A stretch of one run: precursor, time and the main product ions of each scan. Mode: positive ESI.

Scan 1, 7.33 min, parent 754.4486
129.101:4, 147.078:6, 174.125:10, 201.120:5, 217.129:8, 227.065:5, 229.155:9, 244.129:100, 245.124:8, 264.137:5, 287.212:21, 288.217:8, 315.207:53, 316.204:9, 344.185:4, 412.259:12, 440.248:15, 511.321:6

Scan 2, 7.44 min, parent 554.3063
112.113:10, 120.080:15, 148.058:9, 167.117:10, 195.112:11, 209.092:8, 229.155:22, 245.114:100, 253.193:12, 263.140:42, 281.186:14, 342.180:24, 358.209:9, 360.195:38, 400.220:8, 427.258:9, 455.269:10, 552.299:12

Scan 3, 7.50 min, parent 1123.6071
295.166:57, 296.167:16, 344.181:91, 392.219:63, 393.217:16, 454.229:22, 455.264:17, 472.238:27, 511.288:35, 512.293:20, 539.287:100, 540.289:36, 583.333:48, 584.330:16, 652.374:80, 653.373:47, 780.432:16, 781.438:24

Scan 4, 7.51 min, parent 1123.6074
229.127:12, 245.113:12, 295.165:51, 344.184:73, 345.182:19, 392.218:43, 472.245:21, 511.290:27, 512.285:14, 539.284:100, 540.292:28, 541.289:12, 583.321:49, 584.335:17, 652.372:53, 653.378:31, 780.444:19, 781.438:13

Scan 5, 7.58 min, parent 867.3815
229.154:3, 245.111:9, 263.133:3, 437.192:45, 438.192:9, 453.167:100, 454.168:21, 455.174:7, 455.233:4

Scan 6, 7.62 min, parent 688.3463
116.070:11, 183.120:5, 183.148:70, 211.144:59, 212.101:5, 229.155:13, 244.127:5, 245.117:6, 268.071:29, 326.207:12, 335.147:100, 336.157:9, 337.232:6, 363.142:69, 364.144:22, 437.189:7, 460.185:11, 645.363:5

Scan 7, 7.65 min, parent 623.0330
277.139:7, 289.942:9, 324.136:6, 331.953:15, 351.955:9, 353.960:7, 373.965:5, 393.969:23, 395.968:6, 413.976:13, 415.971:10, 455.987:17, 475.990:20, 477.988:34, 540.008:100, 541.010:11, 558.016:29, 623.032:100

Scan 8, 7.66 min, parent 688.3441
116.071:8, 147.078:6, 183.150:82, 184.151:12, 211.142:81, 212.140:8, 229.153:30, 230.118:6, 268.073:38, 269.084:8, 326.213:17, 327.210:7, 335.149:100, 336.147:23, 363.145:64, 364.147:11, 460.193:14, 573.285:6

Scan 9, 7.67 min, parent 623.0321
289.945:9, 290.927:6, 331.952:11, 351.958:8, 353.957:5, 393.970:18, 394.972:4, 413.977:14, 415.972:11, 455.987:17, 475.996:22, 477.988:36, 478.990:4, 540.005:99, 541.009:13, 558.015:33, 559.021:4, 623.033:100

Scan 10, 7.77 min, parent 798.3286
116.069:7, 188.064:8, 203.109:7, 229.153:8, 230.112:8, 230.158:6, 233.133:7, 237.032:6, 244.127:12, 245.116:9, 283.142:8, 354.162:10, 459.182:23, 528.209:12, 567.185:7, 574.212:14, 575.210:10, 798.331:100

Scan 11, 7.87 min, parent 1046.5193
225.165:5, 244.122:8, 245.113:13, 270.082:5, 288.106:7, 341.085:6, 344.185:9, 471.259:5, 530.263:7, 568.201:5, 611.241:10, 612.311:5, 812.194:5, 928.117:5, 1042.428:6, 1046.520:100

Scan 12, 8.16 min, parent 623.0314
289.942:9, 291.938:5, 331.953:14, 351.962:8, 352.943:5, 373.963:5, 393.970:25, 413.978:12, 415.973:15, 455.987:20, 457.984:7, 475.992:15, 477.987:31, 478.983:5, 540.006:100, 541.008:11, 558.015:34, 623.032:75

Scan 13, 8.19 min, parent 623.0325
287.948:6, 289.939:5, 290.924:5, 331.954:12, 351.959:8, 393.969:22, 413.973:10, 415.970:14, 455.985:20, 457.982:9, 475.992:18, 477.989:32, 478.987:5, 540.005:100, 541.009:11, 558.018:27, 602.020:5, 623.036:93

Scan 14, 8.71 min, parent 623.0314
269.937:8, 287.944:7, 289.943:9, 331.954:12, 351.957:11, 393.969:20, 395.967:6, 413.978:16, 415.973:17, 455.988:19, 457.986:7, 475.992:23, 477.991:44, 478.979:6, 540.005:100, 541.010:11, 558.016:38, 623.030:85

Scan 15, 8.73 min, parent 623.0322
289.943:9, 291.940:5, 331.952:15, 333.949:7, 351.959:9, 393.969:26, 395.967:5, 413.973:18, 415.971:14, 455.987:14, 457.986:6, 475.993:26, 477.989:48, 478.987:6, 540.005:95, 541.008:11, 558.018:29, 623.031:100

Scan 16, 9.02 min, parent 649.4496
125.973:2, 147.108:1, 149.018:1, 151.073:1, 164.942:2, 174.973:3, 175.084:2, 176.983:2, 192.990:2, 244.125:3, 323.265:1, 395.267:3, 412.256:1, 444.027:2, 580.216:1, 646.525:2, 647.543:4, 649.453:100

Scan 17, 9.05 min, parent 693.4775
116.068:2, 138.056:3, 164.072:2, 169.092:2, 176.075:2, 205.093:2, 243.104:2, 251.042:3, 262.131:2, 264.103:2, 280.964:2, 345.111:2, 354.135:4, 369.274:2, 430.336:2, 455.209:2, 691.344:4, 693.473:100

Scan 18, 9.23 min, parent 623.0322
287.948:5, 289.943:9, 331.954:16, 351.957:8, 373.965:5, 393.970:22, 413.976:16, 415.971:16, 416.954:5, 455.987:20, 457.986:6, 475.992:23, 477.987:33, 478.988:5, 540.006:100, 541.007:14, 558.017:36, 623.032:93

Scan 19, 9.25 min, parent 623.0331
287.947:6, 289.940:8, 290.928:6, 331.952:15, 351.956:10, 353.952:7, 393.969:24, 413.976:16, 415.972:12, 455.989:17, 457.983:6, 475.993:23, 477.988:41, 478.988:7, 540.006:100, 541.009:12, 558.018:39, 623.032:95

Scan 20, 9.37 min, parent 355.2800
101.046:8, 103.077:9, 112.073:7, 119.051:17, 131.054:6, 133.066:9, 140.067:9, 141.058:7, 147.082:6, 151.069:6, 165.102:12, 181.036:6, 204.091:6, 244.134:5, 297.258:5, 308.127:9, 355.280:100

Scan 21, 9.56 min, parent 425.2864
95.079:3, 161.126:2, 167.074:2, 168.099:3, 197.138:3, 205.048:2, 216.036:3, 223.103:4, 226.151:3, 227.973:2, 251.125:3, 282.116:4, 298.168:3, 301.135:3, 309.028:2, 319.295:3, 324.334:2, 425.284:100

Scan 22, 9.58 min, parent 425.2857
133.106:5, 141.109:4, 151.150:4, 155.007:4, 165.098:4, 172.010:4, 185.067:4, 221.006:4, 237.111:4, 251.978:4, 272.163:4, 316.137:4, 324.323:4, 360.987:4, 364.147:4, 377.234:4, 423.182:5, 425.284:100

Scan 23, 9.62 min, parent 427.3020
119.049:4, 131.004:4, 149.065:4, 171.013:8, 223.165:4, 247.075:4, 294.211:5, 302.147:4, 309.091:3, 309.179:3, 315.124:13, 324.334:5, 371.172:4, 382.153:3, 425.283:9, 427.303:100

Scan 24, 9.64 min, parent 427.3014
156.032:6, 167.100:5, 171.014:13, 185.161:6, 189.046:6, 251.135:6, 282.078:7, 282.158:6, 311.110:6, 315.109:9, 425.177:8, 425.287:8, 427.304:100

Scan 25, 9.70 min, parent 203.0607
132.078:5, 132.956:5, 145.080:5, 148.019:7, 159.093:8, 162.107:6, 170.087:6, 176.117:5, 185.069:5, 188.041:22, 203.063:100

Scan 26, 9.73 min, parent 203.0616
122.083:6, 123.055:7, 130.066:6, 139.059:8, 159.092:11, 163.032:16, 164.086:7, 165.146:7, 177.122:6, 186.049:6, 187.097:7, 188.046:11, 203.062:100

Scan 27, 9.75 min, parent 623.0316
269.935:5, 289.942:6, 311.946:5, 331.954:15, 351.960:10, 393.968:22, 395.968:5, 413.975:15, 415.966:16, 455.987:21, 457.976:7, 475.992:27, 477.989:47, 478.985:8, 540.006:100, 541.013:7, 558.015:36, 623.032:93

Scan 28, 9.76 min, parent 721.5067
133.088:3, 214.991:3, 247.142:2, 288.160:2, 338.160:2, 429.146:2, 437.197:3, 475.288:2, 486.921:2, 492.160:2, 719.252:2, 721.506:100

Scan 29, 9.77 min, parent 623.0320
289.942:6, 290.927:5, 331.951:10, 351.958:8, 353.953:7, 393.969:20, 395.964:6, 413.977:11, 415.972:17, 455.986:18, 457.983:6, 475.996:22, 477.989:34, 478.988:5, 540.006:100, 541.009:10, 558.015:28, 623.031:79

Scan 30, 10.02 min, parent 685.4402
169.132:5, 201.146:5, 205.142:5, 255.167:5, 283.161:7, 360.093:5, 386.342:5, 683.451:5, 685.438:100

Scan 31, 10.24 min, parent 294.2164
110.062:6, 125.074:34, 136.081:6, 136.107:7, 137.069:23, 152.110:7, 162.091:10, 198.035:6, 216.008:10, 221.163:37, 222.165:7, 237.118:7, 247.139:21, 248.145:10, 249.116:6, 249.158:100, 250.164:27, 294.216:23

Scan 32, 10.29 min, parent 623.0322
289.941:10, 329.958:6, 331.953:11, 333.952:6, 351.958:7, 353.951:7, 391.973:6, 393.969:24, 395.973:7, 413.976:20, 415.972:17, 455.989:24, 475.993:23, 477.989:44, 540.006:100, 541.006:12, 558.017:34, 623.032:95

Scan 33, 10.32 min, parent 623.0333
287.948:7, 289.942:7, 331.955:14, 333.951:6, 351.960:7, 373.963:6, 393.968:29, 413.975:13, 415.972:10, 455.990:21, 457.979:7, 475.993:23, 477.988:50, 479.000:6, 540.006:100, 541.006:13, 558.018:32, 623.034:90

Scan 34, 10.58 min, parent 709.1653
140.072:5, 223.063:11, 285.004:5, 288.200:5, 313.030:7, 360.070:5, 373.161:5, 382.300:6, 433.074:7, 592.328:5, 604.250:5, 707.171:100, 709.166:40

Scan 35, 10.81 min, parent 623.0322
288.923:6, 331.953:13, 333.950:7, 351.952:8, 353.953:6, 391.970:7, 393.966:18, 395.969:6, 413.973:12, 415.978:10, 455.985:27, 475.989:28, 477.991:46, 540.005:82, 558.015:29, 559.021:6, 560.521:6, 623.033:100

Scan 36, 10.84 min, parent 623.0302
290.921:13, 329.961:10, 331.951:24, 351.963:16, 352.943:10, 353.956:14, 393.966:38, 395.965:13, 413.975:14, 415.967:22, 455.986:57, 457.988:13, 475.994:36, 477.986:40, 540.007:97, 541.009:11, 558.018:50, 623.030:100

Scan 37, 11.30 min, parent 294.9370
125.015:5, 125.069:18, 135.106:6, 137.071:14, 158.961:15, 176.976:10, 177.160:6, 193.134:8, 221.163:17, 222.164:9, 235.126:7, 248.144:10, 249.102:9, 249.159:100, 250.162:21, 251.161:10, 293.146:6, 293.189:11

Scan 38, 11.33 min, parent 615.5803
123.044:5, 176.062:9, 213.012:5, 215.101:5, 347.126:5, 351.199:5, 392.099:5, 500.157:5, 559.521:13, 560.512:5, 615.583:100

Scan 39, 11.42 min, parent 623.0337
95.062:11, 251.031:10, 287.951:12, 290.009:21, 291.933:13, 374.979:11, 393.967:18, 393.999:16, 395.961:11, 413.976:23, 414.964:12, 455.992:33, 475.999:36, 477.989:30, 540.008:98, 541.006:21, 558.014:61, 623.033:100

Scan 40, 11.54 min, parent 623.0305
216.926:16, 259.009:12, 331.949:19, 333.945:12, 371.973:11, 393.968:22, 395.966:12, 413.976:28, 415.985:20, 455.985:26, 475.991:22, 477.988:32, 478.975:11, 540.010:89, 541.009:19, 558.018:21, 559.018:11, 623.036:100

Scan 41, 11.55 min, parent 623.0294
125.997:10, 212.910:11, 245.939:10, 288.129:11, 289.073:12, 331.952:17, 349.958:12, 393.968:20, 413.982:11, 415.973:17, 455.987:23, 475.997:15, 477.989:56, 540.005:93, 541.001:17, 558.016:26, 559.015:13, 623.032:100

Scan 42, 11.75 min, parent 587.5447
131.007:5, 188.065:7, 210.055:6, 227.098:7, 293.100:6, 309.130:6, 321.126:5, 385.270:5, 416.027:5, 486.239:5, 519.244:7, 585.520:6, 587.546:100

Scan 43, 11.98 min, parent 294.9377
125.070:18, 148.087:8, 158.966:22, 164.995:7, 191.125:7, 221.131:9, 221.161:31, 224.133:6, 248.155:11, 249.158:100, 250.166:12, 251.034:6, 251.122:8, 251.237:6, 254.283:8, 293.046:7, 293.134:10, 293.194:6

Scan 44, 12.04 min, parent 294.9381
125.071:14, 131.008:8, 137.065:5, 164.995:21, 177.128:5, 193.135:8, 195.100:8, 216.009:5, 221.144:7, 237.116:7, 248.137:5, 249.160:100, 251.032:6, 254.286:5, 293.100:5, 293.187:5

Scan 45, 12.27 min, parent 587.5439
187.072:5, 200.004:5, 234.032:5, 251.026:9, 263.070:5, 335.023:5, 429.083:5, 449.212:5, 557.279:5, 585.526:5, 587.545:100

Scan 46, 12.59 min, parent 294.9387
125.072:11, 131.004:11, 137.066:15, 138.066:8, 158.965:21, 160.033:8, 164.994:24, 193.143:7, 216.007:10, 233.014:8, 238.107:8, 248.138:8, 249.127:10, 249.159:100, 250.164:14, 251.137:8, 293.173:10, 293.204:19

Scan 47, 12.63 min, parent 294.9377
125.071:13, 126.071:8, 131.010:10, 137.056:7, 158.952:6, 162.057:9, 164.994:13, 181.106:6, 191.083:8, 193.136:7, 221.168:9, 222.168:7, 237.105:7, 247.138:6, 248.153:9, 249.158:100, 250.161:6, 293.254:6

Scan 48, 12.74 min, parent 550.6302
134.016:6, 175.033:18, 180.114:7, 210.043:7, 214.985:5, 245.099:6, 283.110:6, 298.347:9, 321.095:5, 327.238:6, 345.099:6, 405.139:9, 423.085:6, 447.161:5, 550.631:100

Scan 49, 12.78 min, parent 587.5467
175.034:15, 251.031:4, 260.064:3, 261.061:3, 296.988:4, 301.036:3, 328.069:3, 335.159:3, 379.016:3, 406.125:5, 407.216:3, 437.179:5, 584.162:3, 587.542:100

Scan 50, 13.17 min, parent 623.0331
204.973:6, 289.942:7, 290.922:6, 331.952:15, 351.955:9, 393.973:17, 395.965:7, 413.978:16, 415.969:13, 455.985:23, 457.985:8, 475.992:20, 477.989:45, 478.990:6, 540.006:100, 541.006:10, 558.016:34, 623.030:94

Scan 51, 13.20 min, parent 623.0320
289.942:7, 331.949:10, 351.962:8, 393.970:24, 395.967:7, 413.976:13, 415.972:14, 455.988:21, 457.985:7, 475.996:18, 477.991:35, 478.989:5, 494.004:4, 540.006:98, 541.008:11, 558.019:31, 559.017:5, 623.032:100

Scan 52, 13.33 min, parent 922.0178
204.088:5, 214.077:5, 274.098:8, 301.133:5, 343.192:5, 394.681:5, 398.948:5, 488.596:5, 622.027:21, 625.114:7, 634.592:7, 697.999:6, 757.683:5, 791.009:5, 922.011:100

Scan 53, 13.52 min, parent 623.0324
289.943:5, 290.925:5, 329.957:5, 331.953:9, 333.949:6, 351.958:8, 393.970:21, 413.976:13, 415.971:17, 455.986:18, 457.986:4, 475.993:19, 477.990:33, 478.987:4, 540.006:100, 541.007:11, 558.016:32, 623.033:96

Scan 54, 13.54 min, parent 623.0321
269.938:5, 287.949:5, 289.942:8, 331.952:12, 333.948:6, 351.958:9, 393.969:22, 395.968:5, 413.976:18, 415.972:13, 455.986:21, 457.981:5, 475.993:19, 477.988:37, 540.006:100, 541.008:10, 558.016:32, 623.032:90

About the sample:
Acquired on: maXis
Sample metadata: medium: BHI liquid medium; run type: medium control; method: C18 reversed phase, ESI positive, maXis Q-TOF
Study: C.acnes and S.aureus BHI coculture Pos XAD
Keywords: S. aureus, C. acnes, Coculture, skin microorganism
